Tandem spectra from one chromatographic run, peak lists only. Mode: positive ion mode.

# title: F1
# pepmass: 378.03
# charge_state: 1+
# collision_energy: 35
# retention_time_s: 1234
m/z;Intensity
309.98;1.00
END

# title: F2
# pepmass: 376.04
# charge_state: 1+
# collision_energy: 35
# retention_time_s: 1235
m/z;Intensity
307.95;1.00
END

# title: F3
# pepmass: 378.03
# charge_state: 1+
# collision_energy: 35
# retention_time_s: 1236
m/z;Intensity
309.94;1.00
END

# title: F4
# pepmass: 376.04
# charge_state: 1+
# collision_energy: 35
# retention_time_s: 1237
m/z;Intensity
307.96;1.00
END

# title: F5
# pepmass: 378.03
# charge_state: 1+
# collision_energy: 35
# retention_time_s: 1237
m/z;Intensity
309.95;1.00
END

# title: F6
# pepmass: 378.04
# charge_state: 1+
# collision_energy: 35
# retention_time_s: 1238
m/z;Intensity
309.96;1.00
END

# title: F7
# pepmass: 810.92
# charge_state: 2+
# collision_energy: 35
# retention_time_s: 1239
m/z;Intensity
308.19;0.04
538.38;0.03
666.08;0.22
679.85;0.53
680.49;0.34
722.61;0.26
727.71;0.10
736.36;1.00
737.01;0.71
788.07;0.31
788.92;0.03
793.28;0.12
794.10;0.04
801.69;0.05
994.47;0.07
995.51;0.03
1065.50;0.13
1066.51;0.05
1164.53;0.26
1165.54;0.15
1221.58;0.10
1222.55;0.08
END

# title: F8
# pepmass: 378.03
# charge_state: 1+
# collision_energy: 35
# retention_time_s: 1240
m/z;Intensity
309.98;1.00
END

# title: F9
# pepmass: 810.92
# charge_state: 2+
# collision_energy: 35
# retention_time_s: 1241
m/z;Intensity
308.29;0.04
666.08;0.26
679.80;0.56
680.48;0.46
722.62;0.23
727.65;0.08
736.29;1.00
736.99;0.93
788.06;0.36
788.91;0.03
792.96;0.06
793.59;0.12
994.46;0.08
995.52;0.04
1065.42;0.12
1066.44;0.06
1164.48;0.33
1165.49;0.17
1166.50;0.03
1221.53;0.13
1222.57;0.08
1223.63;0.03
END

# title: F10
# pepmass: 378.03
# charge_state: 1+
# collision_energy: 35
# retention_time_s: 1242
m/z;Intensity
309.96;1.00
END

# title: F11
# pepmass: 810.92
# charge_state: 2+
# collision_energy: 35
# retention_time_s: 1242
m/z;Intensity
308.24;0.03
538.30;0.02
665.83;0.08
666.54;0.09
680.02;0.55
681.01;0.06
722.60;0.15
727.72;0.05
736.58;1.00
737.46;0.09
788.11;0.19
789.02;0.03
793.19;0.08
793.97;0.04
801.67;0.03
994.48;0.04
1065.45;0.07
1066.49;0.04
1164.49;0.18
1165.55;0.10
1221.54;0.08
1222.55;0.05
END

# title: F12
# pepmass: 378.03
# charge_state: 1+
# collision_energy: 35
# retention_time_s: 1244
m/z;Intensity
309.97;1.00
END

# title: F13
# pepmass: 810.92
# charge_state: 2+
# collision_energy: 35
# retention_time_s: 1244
m/z;Intensity
308.16;0.03
456.27;0.02
666.07;0.16
679.84;0.31
680.53;0.23
722.36;0.07
723.03;0.07
727.71;0.05
736.65;1.00
788.12;0.18
788.99;0.03
792.82;0.02
793.61;0.08
801.67;0.03
994.49;0.04
1065.46;0.07
1066.49;0.05
1164.53;0.18
1165.54;0.11
1221.56;0.07
1222.62;0.05
END

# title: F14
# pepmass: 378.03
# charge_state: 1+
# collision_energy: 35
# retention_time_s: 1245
m/z;Intensity
309.98;1.00
END

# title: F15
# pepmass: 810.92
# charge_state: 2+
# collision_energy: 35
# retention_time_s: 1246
m/z;Intensity
308.27;0.02
666.08;0.14
680.08;0.51
681.02;0.04
722.68;0.15
727.39;0.02
728.11;0.04
736.57;1.00
737.45;0.07
780.25;0.02
788.12;0.18
793.24;0.09
794.06;0.03
801.66;0.04
994.45;0.04
995.50;0.02
1065.47;0.07
1066.52;0.04
1164.54;0.17
1165.56;0.09
1221.49;0.07
1222.58;0.03
END

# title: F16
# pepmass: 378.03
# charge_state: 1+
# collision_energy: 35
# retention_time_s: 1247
m/z;Intensity
309.99;1.00
END

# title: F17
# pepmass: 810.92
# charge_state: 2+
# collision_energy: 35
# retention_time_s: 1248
m/z;Intensity
308.18;0.03
456.30;0.02
666.10;0.14
680.08;0.53
680.90;0.04
722.65;0.14
727.39;0.02
728.28;0.05
736.61;1.00
737.47;0.08
788.10;0.19
793.24;0.09
794.00;0.02
801.70;0.04
994.40;0.04
995.43;0.02
1065.46;0.07
1066.53;0.04
1164.52;0.18
1165.55;0.10
1221.56;0.08
1222.53;0.04
END

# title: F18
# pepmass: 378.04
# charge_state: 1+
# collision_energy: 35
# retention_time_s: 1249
m/z;Intensity
309.95;1.00
END

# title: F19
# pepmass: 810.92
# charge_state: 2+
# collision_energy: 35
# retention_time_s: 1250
m/z;Intensity
308.21;0.02
666.05;0.14
671.10;0.02
680.07;0.54
681.04;0.04
722.64;0.14
727.68;0.05
728.42;0.02
735.97;0.03
736.61;1.00
737.45;0.07
788.11;0.18
788.97;0.02
793.25;0.09
801.69;0.04
994.42;0.05
1065.56;0.07
1066.50;0.03
1164.52;0.17
1165.54;0.10
1221.62;0.07
1222.60;0.04
END

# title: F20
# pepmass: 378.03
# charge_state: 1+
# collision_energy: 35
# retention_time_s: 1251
m/z;Intensity
309.98;1.00
END

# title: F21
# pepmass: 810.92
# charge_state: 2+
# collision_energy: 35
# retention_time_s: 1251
m/z;Intensity
308.20;0.03
665.85;0.09
666.54;0.07
679.80;0.30
680.48;0.27
722.37;0.08
723.04;0.07
727.68;0.04
736.58;1.00
737.45;0.06
788.07;0.18
792.81;0.03
793.45;0.06
794.13;0.03
801.60;0.03
994.49;0.03
1065.46;0.08
1066.54;0.03
1164.48;0.17
1165.57;0.09
1221.55;0.07
1222.58;0.04
END

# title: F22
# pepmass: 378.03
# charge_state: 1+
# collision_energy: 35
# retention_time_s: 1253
m/z;Intensity
309.96;1.00
END

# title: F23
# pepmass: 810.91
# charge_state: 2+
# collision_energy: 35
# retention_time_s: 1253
m/z;Intensity
308.29;0.02
666.11;0.16
679.82;0.31
680.47;0.26
722.38;0.07
723.05;0.07
727.68;0.05
736.59;1.00
737.46;0.08
788.10;0.18
788.96;0.03
792.92;0.03
793.61;0.08
801.58;0.04
994.48;0.05
1065.48;0.07
1066.52;0.04
1164.49;0.18
1165.52;0.09
1166.59;0.02
1221.55;0.07
1222.56;0.05
END

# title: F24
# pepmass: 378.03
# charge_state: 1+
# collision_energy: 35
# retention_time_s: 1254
m/z;Intensity
309.93;1.00
END

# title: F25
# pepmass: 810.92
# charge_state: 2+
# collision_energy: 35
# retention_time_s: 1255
m/z;Intensity
308.26;0.04
456.30;0.04
665.87;0.14
666.49;0.09
679.80;0.50
680.49;0.41
722.38;0.12
723.02;0.11
727.65;0.06
728.42;0.04
736.35;1.00
737.00;0.71
788.08;0.32
792.78;0.05
793.59;0.12
994.44;0.07
1065.49;0.13
1066.49;0.05
1164.51;0.28
1165.51;0.15
1221.56;0.12
1222.57;0.06
END

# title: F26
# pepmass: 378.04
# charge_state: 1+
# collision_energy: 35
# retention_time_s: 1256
m/z;Intensity
309.98;1.00
END

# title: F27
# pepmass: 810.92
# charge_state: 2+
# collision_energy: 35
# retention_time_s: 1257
m/z;Intensity
308.20;0.05
666.10;0.24
680.07;0.86
680.99;0.05
722.41;0.14
723.04;0.13
728.06;0.07
736.38;1.00
737.00;0.71
788.07;0.28
792.83;0.06
793.61;0.13
801.70;0.07
994.43;0.06
995.50;0.03
1065.50;0.13
1066.50;0.06
1164.49;0.29
1165.54;0.16
1166.59;0.03
1221.55;0.12
1222.59;0.06
END

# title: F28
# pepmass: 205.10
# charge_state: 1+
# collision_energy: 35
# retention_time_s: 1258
m/z;Intensity
188.17;1.00
END

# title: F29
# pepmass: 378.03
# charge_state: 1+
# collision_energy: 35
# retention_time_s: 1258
m/z;Intensity
309.95;1.00
END

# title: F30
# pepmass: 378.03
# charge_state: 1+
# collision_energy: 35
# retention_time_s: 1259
m/z;Intensity
309.97;1.00
END

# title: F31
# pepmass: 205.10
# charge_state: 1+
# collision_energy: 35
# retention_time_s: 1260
m/z;Intensity
188.07;1.00
END

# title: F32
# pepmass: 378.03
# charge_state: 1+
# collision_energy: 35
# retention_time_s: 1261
m/z;Intensity
309.98;1.00
END

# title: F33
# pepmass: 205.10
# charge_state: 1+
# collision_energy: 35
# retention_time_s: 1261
m/z;Intensity
188.09;1.00
END

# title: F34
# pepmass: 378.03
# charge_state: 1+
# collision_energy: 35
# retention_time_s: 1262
m/z;Intensity
309.96;1.00
END

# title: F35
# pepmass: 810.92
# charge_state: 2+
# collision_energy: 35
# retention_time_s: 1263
m/z;Intensity
308.20;0.05
456.26;0.03
666.04;0.24
680.06;0.89
680.98;0.08
722.66;0.26
727.81;0.08
728.57;0.03
736.40;1.00
737.01;0.76
788.15;0.33
793.19;0.14
793.98;0.07
801.43;0.03
994.47;0.07
1065.49;0.12
1066.49;0.06
1164.54;0.30
1165.56;0.17
1166.54;0.03
1221.58;0.12
1222.59;0.06
END

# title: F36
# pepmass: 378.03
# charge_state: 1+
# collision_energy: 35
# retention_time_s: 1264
m/z;Intensity
309.98;1.00
END

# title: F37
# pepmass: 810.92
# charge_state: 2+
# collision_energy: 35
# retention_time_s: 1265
m/z;Intensity
308.19;0.03
665.78;0.07
666.41;0.06
680.07;0.53
681.00;0.04
722.62;0.13
727.61;0.05
736.57;1.00
737.45;0.08
787.88;0.12
788.56;0.09
792.82;0.02
793.42;0.04
794.12;0.03
801.71;0.04
994.46;0.03
1065.47;0.08
1066.44;0.03
1164.51;0.16
1165.52;0.10
1221.56;0.06
1222.59;0.05
END

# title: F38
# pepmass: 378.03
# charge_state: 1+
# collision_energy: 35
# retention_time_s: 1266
m/z;Intensity
309.96;1.00
END

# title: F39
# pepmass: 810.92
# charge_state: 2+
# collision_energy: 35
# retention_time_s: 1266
m/z;Intensity
308.25;0.03
666.06;0.16
680.03;0.52
680.89;0.04
722.59;0.13
727.65;0.04
736.59;1.00
737.43;0.08
788.07;0.17
788.88;0.03
793.15;0.08
794.03;0.04
801.64;0.04
994.41;0.04
995.53;0.02
1065.49;0.09
1066.50;0.04
1164.51;0.17
1165.54;0.10
1166.67;0.02
1221.53;0.08
1222.60;0.06
END

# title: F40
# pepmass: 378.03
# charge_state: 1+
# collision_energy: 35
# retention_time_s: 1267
m/z;Intensity
309.95;1.00
END

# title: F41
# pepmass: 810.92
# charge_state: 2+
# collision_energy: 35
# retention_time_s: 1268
m/z;Intensity
439.27;0.02
538.31;0.03
666.06;0.16
671.13;0.02
680.06;0.58
681.04;0.05
722.37;0.08
723.03;0.07
727.36;0.02
728.12;0.04
736.58;1.00
737.38;0.09
788.10;0.19
793.23;0.08
801.57;0.04
994.42;0.04
1065.47;0.07
1066.48;0.04
1164.58;0.17
1165.55;0.11
1221.55;0.07
1222.56;0.04
END

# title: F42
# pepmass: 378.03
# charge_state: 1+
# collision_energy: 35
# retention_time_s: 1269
m/z;Intensity
309.98;1.00
END

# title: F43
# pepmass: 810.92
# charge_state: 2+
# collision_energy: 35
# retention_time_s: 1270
m/z;Intensity
308.21;0.04
665.88;0.14
666.50;0.10
671.29;0.03
679.81;0.48
680.48;0.39
722.38;0.12
723.00;0.11
727.66;0.07
736.37;1.00
737.00;0.68
788.12;0.29
793.26;0.10
794.04;0.04
801.72;0.05
994.48;0.06
1065.49;0.12
1066.50;0.06
1164.47;0.27
1165.54;0.15
1221.51;0.11
1222.59;0.06
END

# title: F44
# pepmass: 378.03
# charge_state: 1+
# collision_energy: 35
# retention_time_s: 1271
m/z;Intensity
309.99;1.00
END

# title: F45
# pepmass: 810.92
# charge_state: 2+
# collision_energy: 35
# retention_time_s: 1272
m/z;Intensity
308.23;0.04
456.22;0.03
666.09;0.23
666.98;0.04
680.07;0.83
681.02;0.07
722.64;0.20
727.76;0.08
736.39;1.00
737.00;0.69
787.86;0.16
788.54;0.16
793.25;0.11
801.69;0.06
994.48;0.06
995.43;0.03
1065.49;0.13
1066.53;0.07
1164.55;0.27
1165.60;0.14
1221.56;0.13
1222.56;0.07
END

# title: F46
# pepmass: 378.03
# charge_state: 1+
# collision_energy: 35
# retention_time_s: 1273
m/z;Intensity
309.96;1.00
END

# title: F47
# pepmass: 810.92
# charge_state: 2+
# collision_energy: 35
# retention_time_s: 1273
m/z;Intensity
308.14;0.02
666.10;0.15
679.84;0.36
680.51;0.25
722.57;0.13
727.74;0.05
736.58;1.00
737.49;0.09
788.05;0.18
792.76;0.03
793.57;0.10
802.08;0.02
994.48;0.04
995.51;0.03
1065.50;0.08
1066.47;0.03
1164.49;0.18
1165.52;0.10
1166.66;0.03
1221.54;0.07
1222.53;0.04
END

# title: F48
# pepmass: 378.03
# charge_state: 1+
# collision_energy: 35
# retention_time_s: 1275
m/z;Intensity
309.97;1.00
END

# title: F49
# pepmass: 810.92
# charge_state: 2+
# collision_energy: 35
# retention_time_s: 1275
m/z;Intensity
308.17;0.02
666.05;0.11
679.85;0.33
680.52;0.22
722.41;0.06
723.06;0.06
727.61;0.05
736.58;1.00
737.44;0.08
788.10;0.19
789.11;0.02
793.20;0.07
793.99;0.04
994.48;0.05
1065.50;0.07
1066.47;0.03
1164.55;0.17
1165.57;0.10
1166.58;0.02
1221.53;0.07
1222.51;0.05
END

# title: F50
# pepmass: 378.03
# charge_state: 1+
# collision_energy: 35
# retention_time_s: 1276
m/z;Intensity
309.97;1.00
END

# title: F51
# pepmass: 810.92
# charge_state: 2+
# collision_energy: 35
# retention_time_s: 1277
m/z;Intensity
308.18;0.02
665.83;0.07
666.47;0.07
679.81;0.27
680.45;0.25
722.64;0.13
727.64;0.05
736.57;1.00
737.45;0.08
787.88;0.09
788.63;0.09
792.86;0.03
793.59;0.06
801.68;0.04
994.45;0.03
995.52;0.02
1065.45;0.07
1066.42;0.03
1164.50;0.16
1165.52;0.10
1221.56;0.07
1222.55;0.04
END

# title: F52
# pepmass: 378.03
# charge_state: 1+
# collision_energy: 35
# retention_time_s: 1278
m/z;Intensity
309.97;1.00
END

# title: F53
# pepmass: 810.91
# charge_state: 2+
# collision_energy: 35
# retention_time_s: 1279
m/z;Intensity
308.18;0.02
456.26;0.02
538.28;0.02
666.08;0.14
680.11;0.59
722.60;0.15
727.95;0.07
736.57;1.00
737.44;0.07
788.07;0.19
792.80;0.03
793.56;0.07
801.62;0.03
994.42;0.05
1065.46;0.07
1066.49;0.05
1164.49;0.17
1165.50;0.08
1221.55;0.07
1222.56;0.05
END

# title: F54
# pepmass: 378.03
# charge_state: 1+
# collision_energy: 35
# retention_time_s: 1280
m/z;Intensity
309.96;1.00
END

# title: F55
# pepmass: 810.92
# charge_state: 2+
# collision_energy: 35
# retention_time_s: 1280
m/z;Intensity
308.19;0.02
456.25;0.02
665.88;0.09
666.49;0.06
680.03;0.46
680.93;0.04
722.65;0.13
727.72;0.04
736.57;1.00
737.47;0.08
787.87;0.11
788.62;0.08
792.88;0.04
793.61;0.06
801.59;0.03
994.41;0.03
1065.48;0.06
1066.52;0.03
1164.51;0.14
1165.51;0.09
1221.53;0.07
1222.53;0.04
END

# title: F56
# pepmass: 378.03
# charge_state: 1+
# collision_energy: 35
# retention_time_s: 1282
m/z;Intensity
309.95;1.00
END

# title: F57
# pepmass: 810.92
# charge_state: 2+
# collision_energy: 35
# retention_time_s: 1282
m/z;Intensity
666.17;0.14
680.02;0.50
680.95;0.07
722.55;0.13
727.73;0.06
736.56;1.00
737.46;0.07
788.34;0.20
793.18;0.10
793.93;0.04
801.25;0.02
801.85;0.03
994.43;0.04
995.49;0.02
1065.50;0.07
1066.46;0.05
1164.50;0.17
1165.60;0.10
1221.53;0.09
1222.60;0.05
END

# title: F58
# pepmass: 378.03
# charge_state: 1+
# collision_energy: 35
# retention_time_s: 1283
m/z;Intensity
309.99;1.00
END

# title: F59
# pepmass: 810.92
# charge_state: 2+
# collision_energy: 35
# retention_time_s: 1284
m/z;Intensity
308.21;0.02
665.87;0.09
666.49;0.05
671.23;0.02
679.85;0.32
680.52;0.24
722.68;0.13
727.71;0.05
736.57;1.00
737.42;0.07
788.06;0.17
788.95;0.03
792.81;0.02
793.60;0.05
801.67;0.03
994.45;0.04
1065.45;0.07
1066.51;0.04
1164.55;0.18
1165.56;0.09
1221.56;0.06
1222.65;0.04
END

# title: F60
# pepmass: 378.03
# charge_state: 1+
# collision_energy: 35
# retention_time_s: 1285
m/z;Intensity
309.96;1.00
END

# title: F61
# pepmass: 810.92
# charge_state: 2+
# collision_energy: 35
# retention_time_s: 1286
m/z;Intensity
308.23;0.04
666.05;0.21
667.02;0.03
680.03;0.78
680.92;0.07
722.61;0.19
723.51;0.04
728.03;0.10
736.37;1.00
737.01;0.73
788.10;0.28
788.95;0.05
793.20;0.12
794.00;0.06
801.65;0.05
994.41;0.07
1065.52;0.15
1066.56;0.06
1164.50;0.24
1165.49;0.16
1221.55;0.10
1222.58;0.09
END

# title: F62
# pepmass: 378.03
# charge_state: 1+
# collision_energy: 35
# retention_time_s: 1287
m/z;Intensity
310.00;1.00
END

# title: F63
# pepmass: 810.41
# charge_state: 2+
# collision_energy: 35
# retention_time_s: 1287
m/z;Intensity
308.18;0.05
456.26;0.04
665.87;0.16
666.52;0.10
679.84;0.51
680.49;0.40
722.36;0.15
723.06;0.11
727.69;0.07
736.35;1.00
737.00;0.79
787.90;0.18
788.54;0.15
793.13;0.14
801.68;0.04
994.40;0.07
1065.46;0.13
1066.48;0.08
1164.52;0.31
1165.57;0.15
1221.59;0.12
1222.63;0.08
END

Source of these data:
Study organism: Hevea brasiliensis
Instrument: LTQ-FT (Thermo Fisher Scientific)
Sample: tissue: leaf; isolate: KDRI2022_MSR1_SSP002; organism: Hevea brasiliensis
Title: Hevea brasiliensis leaf metabolite analysis
